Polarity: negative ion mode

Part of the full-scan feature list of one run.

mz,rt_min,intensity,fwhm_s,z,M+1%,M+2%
132.871,18.40,7.1e0,4,-,-,-
419.773,18.40,4.1e0,5,-,-,-
354.858,18.40,3.0e0,4,-,-,-
206.965,18.41,2.0e1,6,-,-,-
152.892,18.41,1.8e1,7,-,-,-
500.682,18.41,2.0e0,5,-,-,-
420.783,18.42,9.1e0,4,-,-,-
174.873,18.43,2.0e1,3,-,-,-
496.694,18.43,9.0e0,6,-,-,-
130.886,18.43,6.1e0,6,-,-,-
434.704,18.43,4.1e0,4,-,-,-
481.720,18.43,3.0e0,4,-,-,-
143.902,18.43,3.0e0,6,-,-,-
714.658,18.43,3.0e0,4,-,-,-
205.899,18.43,2.0e0,5,-,-,-
334.780,18.43,9.1e0,4,-,-,-
703.636,18.43,2.0e0,4,-,-,-
671.639,18.44,3.0e0,3,-,-,-
615.683,18.45,9.1e0,4,-,-,-
129.881,18.45,6.1e0,4,-,-,-
188.932,18.45,4.1e0,3,-,-,-
621.640,18.45,3.0e0,6,-,-,-
116.926,18.46,1.3e1,7,-,-,-
144.934,18.46,3.0e0,4,-,-,-
100.937,18.47,1.0e1,6,-,-,-
101.940,18.47,7.1e0,6,-,-,-
136.868,18.47,3.0e0,4,-,-,-
332.799,18.47,3.0e0,6,-,-,-
345.854,18.47,2.0e0,4,-,-,-
482.776,18.48,4.1e0,6,-,-,-
114.945,18.48,3.0e0,4,-,-,-
118.986,18.49,8.1e0,9,-,-,-
457.734,18.49,2.1e0,4,-,-,-
128.929,18.49,6.1e0,18,-,-,-
158.898,18.49,5.1e0,6,-,-,-
165.894,18.50,3.0e0,3,-,-,-
117.932,18.51,7.1e0,9,-,-,-
416.788,18.51,5.1e0,4,-,-,-
685.666,18.51,4.1e0,5,-,-,-
336.854,18.52,1.1e1,5,-,-,-
